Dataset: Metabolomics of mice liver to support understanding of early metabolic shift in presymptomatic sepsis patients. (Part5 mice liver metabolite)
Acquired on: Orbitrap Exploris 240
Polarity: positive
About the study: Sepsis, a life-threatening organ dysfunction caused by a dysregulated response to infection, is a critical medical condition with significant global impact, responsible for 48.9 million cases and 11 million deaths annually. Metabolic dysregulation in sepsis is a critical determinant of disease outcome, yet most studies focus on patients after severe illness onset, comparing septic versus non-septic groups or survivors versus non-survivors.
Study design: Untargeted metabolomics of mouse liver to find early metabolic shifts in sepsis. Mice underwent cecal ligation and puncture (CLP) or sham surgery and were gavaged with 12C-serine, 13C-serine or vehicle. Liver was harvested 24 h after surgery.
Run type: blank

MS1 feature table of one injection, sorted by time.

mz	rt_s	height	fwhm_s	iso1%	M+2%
342.189	420	2.0e5	3	-	-
452.278	420	1.1e5	3	-	-
460.312	420	9.4e4	3	-	-
155.070	420	7.2e4	13	-	-
939.224	420	5.6e4	3	-	-
281.912	420	5.6e4	17	-	-
277.128	420	3.4e5	3	-	-
195.099	420	3.2e5	3	-	-
252.207	420	3.1e5	3	-	-
299.110	420	2.5e5	3	-	-
294.155	420	1.9e5	3	-	-
240.121	420	1.5e5	3	-	-
157.086	420	1.0e5	3	-	-
197.078	420	1.0e5	3	-	-
352.160	420	7.2e4	3	-	-
189.112	420	6.7e4	3	-	-
203.128	420	5.6e4	5	-	-
98.096	420	4.5e4	28	-	-
125.060	420	4.4e4	48	-	-
182.118	420	4.1e4	7	-	-
227.212	421	3.2e5	3	-	-
294.215	421	2.7e5	3	-	-
117.070	421	1.0e5	3	-	-
175.096	421	9.5e4	5	-	-
233.175	421	4.1e4	4	-	-
157.122	421	3.2e4	3	-	-
212.176	422	3.7e5	3	-	-
116.107	422	1.7e5	5	-	-
143.118	422	1.2e5	3	-	-
231.159	422	8.5e4	7	-	-
251.126	422	6.0e4	11	-	-
102.055	422	5.7e4	5	-	-
271.153	422	4.5e4	5	-	-
266.223	422	2.2e5	3	-	-
438.281	422	1.1e5	3	-	-
271.115	422	9.2e4	9	-	-
249.170	422	7.1e4	5	-	-
134.959	422	5.2e4	29	-	-
150.112	422	4.8e4	5	-	-
84.081	422	4.4e4	39	-	-
141.091	423	2.0e5	21	-	-
158.118	423	1.9e5	5	-	-
213.110	423	1.4e5	5	-	-
228.159	423	9.8e4	3	-	-
181.085	423	8.1e4	5	-	-
294.118	423	5.0e4	3	-	-
326.145	423	4.8e4	3	-	-
453.344	424	4.7e5	3	-	-
325.222	424	9.5e4	5	-	-
221.138	424	8.7e4	5	-	-
111.117	424	7.8e4	7	-	-
120.102	424	7.7e4	187	-	-
98.079	424	6.1e4	36	-	-
95.049	424	4.3e4	6	-	-
339.228	424	1.7e5	3	-	-
342.249	424	8.3e4	6	-	-
769.151	425	1.8e5	2	-	-
769.335	425	1.3e5	3	-	-
769.059	425	1.2e5	5	-	-
845.766	425	1.0e5	3	-	-
444.807	425	5.8e4	55	-	-
327.008	425	4.7e4	5	-	-
228.232	425	4.2e4	7	-	-
845.968	426	2.0e5	4	-	-
566.428	426	1.8e5	3	-	-
201.112	426	9.7e4	6	-	-
245.138	426	2.6e5	3	-	-
846.166	426	1.8e5	3	-	-
846.069	426	1.7e5	5	-	-
285.131	426	1.7e5	3	-	-
386.275	426	1.4e5	5	-	-
846.365	426	1.1e5	6	-	-
253.142	426	7.9e4	9	-	-
149.096	426	6.7e4	26	-	-
267.121	426	6.4e4	12	-	-
306.155	427	3.2e5	3	-	-
343.136	427	1.9e5	3	-	-
311.110	427	1.5e5	3	-	-
229.107	427	1.3e5	3	-	-
130.963	427	1.2e5	105	-	-
161.096	427	7.0e4	15	-	-
184.133	428	2.0e5	4	-	-
460.780	428	8.4e4	34	-	-
175.090	428	6.9e4	65	-	-
229.143	428	4.1e5	4	-	-
301.162	428	3.6e5	4	-	-
269.136	428	3.4e5	4	-	-
277.141	428	3.0e5	3	-	-
128.107	428	2.0e5	5	-	-
246.170	428	1.1e5	7	-	-
199.133	428	1.0e5	13	-	-
90.091	428	9.7e4	65	-	-
240.159	428	8.3e4	7	-	-
298.877	428	8.2e4	43	-	-
209.154	428	6.3e4	15	-	-
241.141	429	4.2e5	4	-	-
97.065	429	1.3e5	54	-	-
208.131	429	1.3e5	7	-	-
430.301	429	1.2e5	3	-	-
114.066	429	1.0e5	87	-	-
